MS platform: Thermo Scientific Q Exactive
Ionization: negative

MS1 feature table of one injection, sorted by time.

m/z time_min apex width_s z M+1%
343.140 4.02 2.1e5 8 - -
311.151 4.02 2.1e5 6 - -
211.098 4.02 2.0e5 6 - -
840.533 4.03 1.2e6 8 1 54
231.088 4.03 9.6e5 15 1 12
187.098 4.03 7.3e5 16 - -
844.566 4.03 7.0e5 9 - -
245.103 4.03 6.7e5 18 - -
864.577 4.03 6.4e5 4 1 51
227.129 4.03 5.7e5 5 - -
97.066 4.03 4.8e5 16 - -
229.072 4.03 4.5e5 10 - -
297.135 4.03 4.0e5 6 - -
169.051 4.03 3.6e5 14 - -
277.122 4.03 3.4e5 4 - -
329.161 4.03 3.3e5 6 - -
738.509 4.03 2.9e5 7 1 46
357.156 4.03 2.7e5 7 - -
395.148 4.03 2.6e5 6 - -
307.096 4.03 2.6e5 6 - -
293.080 4.03 2.4e5 13 - -
293.117 4.03 2.3e5 5 - -
357.229 4.03 2.3e5 5 - -
173.082 4.03 2.1e5 11 - -
285.208 4.03 2.0e5 5 - -
766.541 4.03 2.0e5 4 - -
351.122 4.03 1.9e5 6 - -
840.577 4.03 1.0e6 5 1 51
143.071 4.03 7.2e5 125 - -
185.118 4.03 6.2e5 5 - -
187.061 4.03 5.3e5 20 - -
762.509 4.03 5.0e5 7 1 45
868.608 4.03 4.5e5 5 1 49
334.252 4.03 4.3e5 5 - -
201.113 4.03 4.2e5 6 - -
325.106 4.03 3.3e5 13 - -
819.532 4.03 3.2e5 8 - -
846.563 4.03 3.0e5 9 1 49
335.127 4.03 2.9e5 5 - -
153.092 4.03 2.8e5 7 - -
279.101 4.03 2.7e5 4 - -
136.077 4.03 2.7e5 5 - -
868.563 4.03 2.2e5 7 - -
233.103 4.04 6.6e5 14 - -
201.077 4.04 4.0e5 15 - -
145.014 4.04 3.6e5 18 - -
203.093 4.04 3.0e5 14 - -
864.532 4.04 1.9e5 7 - -
333.111 4.04 4.4e5 5 1 24
269.080 4.04 2.3e5 10 - -
136.892 4.05 6.0e5 10 - -
135.895 4.05 2.1e5 10 - -
817.536 4.05 1.0e6 8 1 77
816.576 4.05 4.0e5 7 1 52
313.100 4.07 4.1e5 6 - -
357.982 4.07 3.7e5 8 - -
353.988 4.07 2.2e5 8 - -
792.533 4.07 1.1e6 9 - -
426.186 4.07 3.8e5 10 1 33
845.569 4.07 3.6e5 9 - -
327.486 4.07 2.8e5 23 - -
490.490 4.07 2.0e5 8 - -
793.536 4.10 5.3e5 8 - -
794.529 4.10 3.9e5 9 1 43
143.035 4.12 2.2e5 27 - -
159.067 4.13 4.9e5 13 - -
181.062 4.13 2.4e5 12 - -
405.913 4.15 3.8e5 8 - -
406.421 4.15 2.9e5 3 - -
406.427 4.16 5.1e5 7 - -
378.132 4.16 4.0e5 14 1 33
218.104 4.16 3.8e5 31 - -
974.275 4.16 2.5e5 10 1 60
478.121 4.16 1.0e6 29 1 30
849.319 4.16 7.8e5 9 1 61
586.125 4.16 5.1e5 31 1 40
405.907 4.16 5.1e5 8 1 24
885.296 4.16 3.9e5 7 1 61
406.435 4.16 3.8e5 8 1 37
584.128 4.16 3.5e5 31 - -
976.273 4.16 3.3e5 10 1 59
531.124 4.17 1.2e6 31 1 29
127.040 4.17 1.1e6 62 1 7
535.118 4.17 3.7e5 31 1 32
121.041 4.18 2.0e5 12 - -
71.014 4.18 1.2e6 32 - -
106.041 4.19 4.4e5 1 - -
83.050 4.19 1.9e5 37 - -
405.899 4.19 3.4e5 5 - -
588.122 4.20 2.2e5 30 - -
208.065 4.24 4.1e5 56 - -
159.066 4.24 3.0e5 19 - -
405.904 4.31 3.1e5 8 1 26
406.426 4.39 3.2e5 9 1 26
405.914 4.40 1.9e5 3 - -
406.436 4.44 2.4e5 2 - -
405.905 4.45 3.4e5 4 1 28
406.427 4.49 3.1e5 4 1 23
146.025 4.51 3.6e5 50 - -
405.906 4.53 2.6e5 6 - -
406.422 4.53 2.0e5 6 - -
330.919 4.63 2.9e5 107 - -
106.041 4.69 2.2e5 3 - -
106.041 4.90 3.0e5 2 - -
127.017 5.10 1.9e5 23 - -
171.103 5.12 1.1e6 27 - -
106.041 5.17 2.8e5 2 - -
199.098 5.36 3.3e5 62 - -
106.041 5.62 2.3e5 3 - -
514.285 5.76 3.9e5 55 1 30
127.077 5.89 2.3e5 55 - -
127.017 5.89 2.5e5 53 - -
127.017 6.06 2.7e5 9 - -
106.041 6.13 2.8e5 2 - -
127.017 6.18 2.5e5 4 - -
206.041 6.21 3.0e5 71 - -
127.017 6.27 2.8e5 10 - -
204.043 6.27 9.5e5 73 - -
604.998 6.28 2.3e5 2 - -
98.949 6.29 3.0e5 89 - -
835.344 6.32 2.8e5 59 - -
803.337 6.34 2.2e5 4 - -
428.986 6.35 3.4e5 73 - -
459.994 6.38 2.2e5 74 - -
426.988 6.43 4.6e5 93 - -
498.325 6.45 7.9e5 90 - -
605.663 6.45 2.2e5 25 - -
694.668 6.50 5.9e5 74 - -
517.324 6.50 3.8e5 60 - -
640.999 6.50 2.7e5 17 - -
445.322 6.52 4.5e5 79 - -
693.337 6.52 4.2e5 41 - -
836.676 6.52 4.0e5 45 - -
658.000 6.52 2.7e5 5 - -
127.017 6.53 3.1e5 9 - -
765.339 6.53 2.0e5 41 - -
444.656 6.54 4.5e5 72 - -
802.006 6.54 2.5e5 26 - -
658.667 6.55 2.3e5 29 - -
800.674 6.55 2.2e5 16 - -
516.658 6.56 4.4e5 48 - -
465.985 6.58 3.7e5 90 - -
499.657 6.59 7.9e5 94 - -
552.660 6.59 4.2e5 63 - -
481.323 6.61 3.7e5 8 - -
427.654 6.62 5.0e5 76 - -
496.328 6.62 2.3e5 50 - -
837.341 6.63 4.4e5 55 1 25
550.663 6.64 2.6e5 44 - -
409.321 6.66 2.7e5 44 - -
782.341 6.66 2.2e5 38 - -
838.673 6.68 3.8e5 46 - -
783.007 6.68 3.5e5 72 - -
839.338 6.68 3.2e5 46 - -
917.012 6.68 1.9e5 2 - -
500.322 6.70 6.5e5 77 - -
551.328 6.70 3.6e5 42 - -
801.340 6.70 2.6e5 48 - -
677.000 6.70 1.9e5 23 - -
836.010 6.71 4.5e5 74 - -
496.994 6.71 3.9e5 75 - -
492.487 6.71 3.6e5 94 - -
786.335 6.71 1.9e5 36 - -
695.999 6.71 4.5e5 69 - -
425.657 6.71 2.4e5 30 - -
587.329 6.71 1.9e5 6 - -
106.041 6.72 2.2e5 2 - -
480.658 6.74 3.4e5 55 - -
553.991 6.74 2.8e5 35 - -
802.671 6.74 2.6e5 58 - -
606.330 6.74 2.1e5 29 - -
462.324 6.75 3.0e5 13 - -
659.332 6.75 2.6e5 31 - -
500.988 6.76 4.0e5 48 - -
694.002 6.76 6.0e5 70 - -
696.665 6.76 3.7e5 76 - -
446.653 6.76 3.3e5 89 - -
767.336 6.76 2.3e5 10 - -
730.003 6.76 2.1e5 11 1 62
784.005 6.76 2.0e5 8 3 166
640.333 6.77 2.0e5 9 - -
127.017 6.77 3.1e5 24 - -
482.654 6.77 2.4e5 45 - -
837.507 6.77 2.1e5 5 - -
498.991 6.78 8.5e5 87 - -
447.985 6.78 2.0e5 11 - -
659.998 6.78 2.4e5 9 - -
695.334 6.79 5.4e5 59 1 19
766.671 6.79 2.2e5 10 - -
517.990 6.79 7.1e5 90 - -
838.007 6.79 6.7e5 56 - -
445.988 6.79 4.9e5 66 - -
553.325 6.79 3.7e5 45 - -
840.004 6.79 3.5e5 36 - -
515.327 6.79 3.3e5 55 - -
766.004 6.79 2.9e5 6 - -
692.671 6.79 2.5e5 23 - -
785.670 6.79 2.4e5 29 - -
410.652 6.79 2.3e5 39 - -
479.992 6.81 2.5e5 21 - -
501.654 6.81 2.4e5 70 - -
660.664 6.82 2.1e5 26 - -
428.320 6.83 5.0e5 72 - -
839.005 6.83 2.9e5 9 - -
479.326 6.84 2.2e5 35 - -
481.989 6.85 3.5e5 27 - -
587.995 6.85 2.5e5 12 - -
241.031 6.85 2.6e5 13 - -
555.350 6.86 2.2e5 3 - -
605.324 6.86 2.0e5 5 - -
626.348 6.86 2.0e5 3 - -
528.309 6.87 4.3e5 4 - -
582.378 6.87 4.0e5 4 1 35
464.321 6.87 2.9e5 12 - -
488.248 6.87 2.4e5 4 - -
806.499 6.87 2.1e5 5 1 54
508.341 6.87 3.3e5 4 - -
408.655 6.87 2.5e5 8 - -
524.300 6.88 8.5e5 5 1 27
476.279 6.88 7.5e5 4 1 27
544.318 6.88 4.4e5 3 - -
513.996 6.88 3.7e5 62 - -
604.319 6.88 2.9e5 5 - -
296.617 6.88 2.8e5 4 - -
568.268 6.88 2.7e5 5 - -
588.661 6.88 2.6e5 16 - -
504.310 6.88 2.6e5 4 - -
514.661 6.88 2.5e5 31 - -
409.236 6.88 2.4e5 4 - -
528.286 6.88 2.4e5 4 - -
313.239 6.88 2.3e5 3 - -
496.248 6.88 2.1e5 4 - -
576.287 6.88 2.1e5 3 - -
514.285 6.88 1.3e6 4 1 29
463.988 6.88 8.9e5 96 - -
110.917 6.88 5.5e5 95 - -
478.295 6.88 5.3e5 4 1 28
438.485 6.88 4.9e5 94 - -
496.269 6.88 3.4e5 5 1 34
192.067 6.88 3.1e5 6 - -
100.004 6.88 2.7e5 7 - -
697.358 6.88 1.9e5 3 - -
409.987 6.89 1.7e6 77 - -
411.984 6.89 8.0e5 94 - -
443.991 6.89 3.3e5 30 - -
299.223 6.89 2.8e5 6 - -
305.161 6.89 2.7e5 5 - -
143.035 6.89 2.4e5 48 - -
518.656 6.89 2.3e5 50 - -
483.320 6.89 2.1e5 16 - -
433.236 6.89 2.1e5 5 - -
231.088 6.89 4.3e5 24 - -
462.287 6.89 3.0e5 4 1 35
229.108 6.89 2.5e5 31 - -
333.477 6.89 1.9e5 22 - -
460.993 6.90 1.1e6 95 - -
437.487 6.90 6.5e5 71 - -
516.992 6.90 4.1e5 59 - -
487.494 6.90 3.8e5 70 - -
642.330 6.90 2.8e5 5 - -
641.665 6.90 2.4e5 49 - -
554.658 6.90 2.0e5 6 - -
568.996 6.90 2.0e5 24 - -
625.994 6.90 2.0e5 4 - -
250.977 6.90 1.6e6 100 - -
464.987 6.90 1.4e6 96 - -
382.487 6.90 1.0e6 94 - -
490.490 6.90 7.9e5 76 - -
489.491 6.90 7.6e5 95 - -
381.488 6.90 7.3e5 94 - -
436.488 6.90 7.0e5 94 - -
551.994 6.90 4.0e5 56 - -
406.991 6.90 2.9e5 53 - -
571.290 6.90 2.9e5 4 - -
412.982 6.90 2.9e5 17 - -
413.981 6.90 2.6e5 76 - -
307.974 6.90 2.3e5 57 - -
407.990 6.91 1.2e6 84 - -
127.944 6.91 1.0e6 77 - -
408.988 6.91 8.5e5 84 - -
305.977 6.91 8.4e5 95 - -
435.490 6.91 7.1e5 90 - -
410.985 6.91 6.9e5 84 - -
178.051 6.91 6.8e5 7 - -
384.484 6.91 6.6e5 88 - -
285.208 6.91 5.4e5 8 - -
434.491 6.91 4.3e5 77 - -
463.655 6.91 4.1e5 10 - -
426.323 6.91 3.6e5 42 - -
498.263 6.91 3.4e5 10 1 33
623.996 6.91 3.1e5 12 - -
304.979 6.91 2.7e5 46 - -
106.923 6.91 1.5e6 96 - -
91.967 6.91 9.9e5 82 - -
302.982 6.91 6.2e5 68 - -
274.483 6.91 2.6e5 57 - -
493.485 6.91 2.1e5 9 - -
108.920 6.92 1.6e6 96 - -
246.983 6.92 1.4e6 99 - -
199.970 6.92 1.2e6 97 - -
358.981 6.92 8.2e5 100 - -
497.660 6.92 6.3e5 90 - -
518.988 6.92 2.7e5 9 3 63
515.993 6.92 8.4e5 73 - -
488.493 6.92 6.3e5 84 - -
276.480 6.92 4.5e5 66 - -
514.994 6.92 3.2e5 10 - -
326.488 6.92 2.8e5 64 - -
405.993 6.92 2.7e5 52 - -
542.495 6.92 2.6e5 45 - -
570.994 6.92 2.3e5 32 - -
429.651 6.92 2.3e5 42 - -
543.493 6.93 3.0e5 25 - -
411.318 6.93 1.9e5 9 - -
622.000 6.93 1.9e5 13 - -
146.967 6.93 4.6e5 96 - -
275.481 6.93 4.4e5 73 - -
359.979 6.93 2.3e5 85 - -
944.013 6.93 2.2e5 57 - -
642.996 6.93 2.0e5 4 - -
836.507 6.93 2.0e5 2 2 155
331.480 6.94 1.1e6 103 - -
383.485 6.94 9.5e5 77 - -
353.988 6.94 7.5e5 94 - -
491.488 6.94 5.4e5 94 - -
385.482 6.94 3.8e5 74 - -
380.489 6.94 3.4e5 55 - -
785.003 6.94 3.3e5 10 - -
458.996 6.94 2.6e5 60 - -
357.982 6.94 1.1e6 109 - -
327.486 6.94 9.7e5 123 - -
461.991 6.94 9.2e5 94 - -
252.974 6.94 5.5e5 78 - -
332.479 6.94 5.3e5 85 - -
300.985 6.94 3.7e5 61 - -
439.484 6.94 2.3e5 62 - -
215.093 6.95 6.9e5 37 - -
277.479 6.95 3.5e5 55 - -
70.965 6.95 2.3e5 5 - -
481.324 6.95 2.1e5 7 - -
72.963 6.95 2.0e5 8 - -
783.672 6.95 3.4e5 3 - -
172.098 6.95 2.8e5 12 - -
386.481 6.95 2.0e5 22 - -
433.493 6.95 2.0e5 18 - -
299.986 6.96 1.1e6 96 - -
466.984 6.96 4.6e5 73 - -
352.989 6.96 4.4e5 84 - -
519.987 6.96 2.7e5 58 - -
447.319 6.96 2.5e5 3 - -
569.995 6.96 2.0e5 37 - -
360.978 6.96 1.9e5 19 - -
102.020 6.96 4.4e5 19 - -
291.210 6.96 4.1e5 16 - -
598.494 6.96 2.1e5 14 - -
71.014 6.97 6.2e5 24 - -
319.241 6.97 5.3e5 39 1 23
159.086 6.97 7.6e5 19 - -
139.043 6.97 2.6e5 10 - -
158.082 6.98 1.0e6 19 - -
103.023 6.98 4.2e5 14 - -
203.043 6.98 3.8e5 12 - -
159.025 6.98 3.1e5 11 - -
223.038 6.98 2.5e5 11 - -
105.019 6.98 2.5e5 12 - -
596.496 6.99 2.4e5 22 - -
544.491 6.99 2.4e5 39 - -
164.012 6.99 2.3e5 10 - -
597.495 6.99 2.2e5 57 - -
131.035 7.00 1.4e6 17 1 7
127.017 7.00 2.5e5 2 - -
94.991 7.00 2.2e5 16 - -
145.070 7.00 4.1e5 19 - -
146.046 7.00 2.3e5 17 - -
178.950 7.00 2.2e5 12 - -
165.033 7.01 1.9e5 9 - -
108.029 7.01 1.5e6 14 - -
173.082 7.01 5.0e5 22 - -
198.954 7.01 4.4e5 14 - -
112.999 7.01 2.5e5 24 - -
127.017 7.02 2.6e5 1 - -
200.932 7.02 2.2e5 13 - -
144.075 7.02 1.9e5 11 - -
464.302 7.02 5.7e5 14 - -
144.030 7.04 8.6e5 16 - -
137.036 7.04 4.0e5 14 - -
171.066 7.04 3.1e5 30 - -
157.051 7.04 3.6e5 24 - -
100.040 7.04 2.8e5 19 - -
276.932 7.04 1.9e5 10 - -
88.004 7.05 8.6e5 24 - -
148.864 7.05 3.3e5 12 - -
201.077 7.06 3.6e5 28 - -
187.098 7.06 5.9e5 29 - -
144.067 7.06 4.9e5 19 - -
146.867 7.07 9.2e5 12 - -
144.870 7.07 9.5e5 12 - -
77.015 7.07 7.3e5 28 - -
127.040 7.07 6.1e5 30 - -
117.056 7.07 3.6e5 41 - -
